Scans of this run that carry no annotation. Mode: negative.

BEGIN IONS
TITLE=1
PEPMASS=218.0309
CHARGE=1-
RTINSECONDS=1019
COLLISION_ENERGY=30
218.0311 100
172.0275 15
173.0225 15
87.0052 7
144.0316 6
145.0283 4
86.0085 3
200.0190 3
171.0303 1
143.0348 1
130.0167 1
END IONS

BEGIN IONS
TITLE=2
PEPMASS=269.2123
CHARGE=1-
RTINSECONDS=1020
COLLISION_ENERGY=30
269.2115 100
225.2215 56
251.2022 11
71.0487 8
228.9901 5
226.2255 4
248.9960 3
164.9957 3
197.1896 2
223.2057 2
185.0024 2
252.2018 1
59.0120 1
188.9969 1
END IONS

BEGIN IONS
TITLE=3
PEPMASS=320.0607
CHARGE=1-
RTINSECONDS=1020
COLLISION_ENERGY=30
174.0226 100
80.9640 95
302.0497 89
175.0191 81
189.0358 69
188.0393 60
131.0123 48
301.0521 41
288.0339 37
130.0153 31
276.0550 25
173.0270 22
258.0454 22
260.9957 20
303.0438 20
144.0314 19
278.9842 15
232.9858 13
236.9934 13
254.9865 13
216.9874 13
71.0123 11
END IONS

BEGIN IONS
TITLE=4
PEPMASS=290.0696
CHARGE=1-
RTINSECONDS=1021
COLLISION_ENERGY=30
145.0284 100
131.0124 78
144.0313 73
130.0166 55
246.0629 23
186.9981 17
247.0577 16
129.0199 11
159.0445 9
143.0348 8
245.0667 8
258.0415 8
158.0467 8
244.0293 7
248.9960 7
207.0044 7
228.9901 7
270.9797 6
204.9881 5
257.0497 5
259.0391 4
290.0708 4
END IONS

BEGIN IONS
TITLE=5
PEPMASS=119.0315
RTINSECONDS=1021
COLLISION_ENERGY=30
88.5938 100
53.3483 96
87.6842 82
END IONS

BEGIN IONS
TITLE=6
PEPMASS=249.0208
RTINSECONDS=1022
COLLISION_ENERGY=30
203.0147 100
175.0193 87
202.0170 43
174.0242 34
102.9996 21
218.0311 19
228.9901 18
221.0260 17
219.0269 16
112.9848 10
232.0475 10
131.0123 7
231.0516 7
184.0017 7
217.0329 6
220.0296 6
157.0096 6
89.0034 5
117.0162 5
182.9879 4
188.9969 4
209.0018 4
END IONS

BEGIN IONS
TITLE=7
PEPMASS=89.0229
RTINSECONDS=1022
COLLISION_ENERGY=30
89.0231 100
86.0895 16
82.8639 14
71.0259 12
END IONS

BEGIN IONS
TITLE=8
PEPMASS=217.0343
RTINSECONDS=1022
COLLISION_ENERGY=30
217.0329 100
172.0274 28
171.0302 9
144.0315 8
86.0084 7
87.0050 7
200.0193 4
143.0350 3
199.0223 2
197.0032 1
130.0167 1
111.0075 1
131.0123 1
176.9949 1
152.9959 1
133.0091 1
174.0417 1
85.0125 1
END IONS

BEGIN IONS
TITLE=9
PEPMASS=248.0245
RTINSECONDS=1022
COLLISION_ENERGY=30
202.0196 100
174.0243 98
203.0146 88
175.0192 65
102.9997 29
201.0213 24
219.0259 20
173.0267 19
218.0315 18
228.9894 18
220.0290 17
217.0329 12
102.0036 12
221.0267 12
131.0123 10
184.0017 10
156.0123 9
112.9848 9
117.0162 9
226.9951 9
89.0034 7
176.9971 6
END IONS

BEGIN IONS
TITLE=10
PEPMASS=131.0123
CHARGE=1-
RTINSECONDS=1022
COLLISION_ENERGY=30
105.8951 100
131.0137 94
70.0972 75
72.9502 73
END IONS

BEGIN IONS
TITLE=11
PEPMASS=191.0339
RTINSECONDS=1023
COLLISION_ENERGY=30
102.9471 100
146.9371 29
58.9931 17
130.0168 7
87.9237 6
170.9857 5
103.9189 4
160.8422 3
131.0123 2
111.0075 2
142.9910 2
END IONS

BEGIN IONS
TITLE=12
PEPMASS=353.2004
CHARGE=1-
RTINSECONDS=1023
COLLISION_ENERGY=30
353.2031 100
96.9585 5
248.9960 2
332.9793 1
269.0020 1
195.1568 1
119.8472 1
289.7758 1
END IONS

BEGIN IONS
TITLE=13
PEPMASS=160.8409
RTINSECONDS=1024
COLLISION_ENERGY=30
160.8403 100
132.9800 10
99.0434 8
105.0158 7
131.9835 7
116.9850 6
120.9890 4
118.9648 4
129.0199 3
140.9962 3
158.9362 3
130.0153 3
87.0052 3
END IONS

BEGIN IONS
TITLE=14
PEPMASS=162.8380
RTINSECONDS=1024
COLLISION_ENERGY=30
162.8380 100
118.9920 18
142.9912 10
131.0123 8
92.9938 7
89.0042 4
144.0314 3
147.0438 2
130.0167 2
75.0037 2
END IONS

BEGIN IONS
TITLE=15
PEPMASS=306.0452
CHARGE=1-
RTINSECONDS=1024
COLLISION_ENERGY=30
175.0192 100
174.0241 99
288.0337 75
131.0121 25
262.0383 23
287.0396 23
289.0332 22
244.0285 15
130.0152 14
263.0350 13
173.0272 12
266.9880 11
234.1844 9
145.0285 7
261.0397 6
245.0231 6
243.0308 6
72.0782 5
218.0311 5
159.0445 4
217.0329 4
219.0269 3
END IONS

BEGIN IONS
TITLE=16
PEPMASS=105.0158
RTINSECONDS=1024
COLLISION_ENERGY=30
70.8508 100
79.2825 33
73.1368 32
END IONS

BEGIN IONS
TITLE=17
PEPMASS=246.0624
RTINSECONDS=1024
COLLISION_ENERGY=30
246.0631 100
201.0218 24
173.0274 22
218.0320 20
204.9909 12
115.0190 11
217.0329 10
176.9971 9
219.0269 9
180.9876 9
226.9918 8
172.0296 7
87.0052 7
200.0221 7
101.0209 6
224.9972 5
206.9875 5
102.0036 5
130.9910 4
201.9545 4
178.9927 4
130.0153 3
END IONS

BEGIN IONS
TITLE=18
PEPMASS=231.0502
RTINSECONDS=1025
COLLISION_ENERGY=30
231.0515 100
87.0049 7
86.0087 6
100.0248 4
115.9194 4
101.0209 4
190.9915 3
210.9818 3
187.8708 3
214.0376 2
182.9855 2
102.0036 2
144.9225 2
199.0224 1
147.0252 1
200.0194 1
116.9274 1
171.8799 1
68.9943 1
95.8799 1
225.2310 1
57.9901 1
END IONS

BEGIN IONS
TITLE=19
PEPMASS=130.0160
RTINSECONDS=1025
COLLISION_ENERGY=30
71.3306 100
76.1693 43
57.8609 42
80.9813 40
END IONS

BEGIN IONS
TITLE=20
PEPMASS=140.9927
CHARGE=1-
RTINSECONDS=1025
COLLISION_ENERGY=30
78.7568 100
92.7002 86
69.3939 86
108.3045 75
END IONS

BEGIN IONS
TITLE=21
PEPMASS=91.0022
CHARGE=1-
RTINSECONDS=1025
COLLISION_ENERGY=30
70.7293 100
68.9269 28
85.9843 25
50.4815 25
END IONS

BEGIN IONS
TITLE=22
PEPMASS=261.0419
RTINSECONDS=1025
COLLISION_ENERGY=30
130.0166 100
131.0123 62
129.0198 27
218.0309 26
217.0356 18
261.0436 10
243.0305 10
244.0290 8
219.0262 3
216.0385 3
END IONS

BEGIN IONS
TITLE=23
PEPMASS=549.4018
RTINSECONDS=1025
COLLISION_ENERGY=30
503.3928 100
340.9815 50
363.0174 44
195.2448 42
82.0352 36
60.9545 36
END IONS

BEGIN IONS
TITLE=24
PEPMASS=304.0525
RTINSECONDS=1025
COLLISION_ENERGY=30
174.0242 100
173.0269 79
287.0389 60
286.0414 49
130.0166 23
145.0290 23
175.0193 21
261.0437 21
144.0314 19
264.9924 16
220.9861 14
129.0199 13
172.0296 12
234.1844 11
242.0349 11
243.0308 10
244.9830 9
131.0123 9
258.0415 7
201.0132 7
262.0346 6
219.0054 6
END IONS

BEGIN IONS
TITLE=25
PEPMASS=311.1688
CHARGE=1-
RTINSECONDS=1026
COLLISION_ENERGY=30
311.1696 100
249.2198 1
290.9821 1
183.0090 1
71.9680 1
76.9297 1
114.0379 1
END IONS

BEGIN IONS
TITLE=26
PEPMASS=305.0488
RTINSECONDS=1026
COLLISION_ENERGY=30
174.0222 100
287.0391 58
175.0193 49
288.0339 42
173.0271 34
130.0168 18
262.0384 18
131.0123 15
261.0428 13
234.1868 12
286.0419 12
145.0281 11
243.0308 11
244.0257 10
244.9830 9
264.9924 8
181.0084 6
220.9830 6
216.9874 5
159.0426 5
129.0199 5
218.0311 4
END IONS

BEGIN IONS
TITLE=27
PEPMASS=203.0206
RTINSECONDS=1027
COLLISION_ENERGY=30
158.0108 100
157.0153 33
130.0167 20
129.0199 8
END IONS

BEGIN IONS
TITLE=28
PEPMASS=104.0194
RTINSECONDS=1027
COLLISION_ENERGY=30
70.4868 100
97.7162 67
51.4989 41
89.9596 40
79.1828 40
END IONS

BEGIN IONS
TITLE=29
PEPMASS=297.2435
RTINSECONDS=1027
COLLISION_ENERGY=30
297.2440 100
253.2195 6
276.9883 4
256.9832 4
112.9848 4
228.9901 1
131.9130 1
68.9943 1
244.0148 1
57.9855 1
END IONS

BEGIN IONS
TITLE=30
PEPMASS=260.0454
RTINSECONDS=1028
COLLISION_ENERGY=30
130.0166 100
129.0198 60
131.0123 29
217.0357 27
243.0308 12
218.0308 11
216.0385 8
260.0463 7
242.0345 6
128.0237 4
174.9974 2
END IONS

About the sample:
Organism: Homo sapiens
Mass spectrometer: Agilent 6545 QTOF
Strain: MDA-MB-231
Genotype: control (empty vector)
Extract: 80% methanol
Material: breast cancer cells
Sample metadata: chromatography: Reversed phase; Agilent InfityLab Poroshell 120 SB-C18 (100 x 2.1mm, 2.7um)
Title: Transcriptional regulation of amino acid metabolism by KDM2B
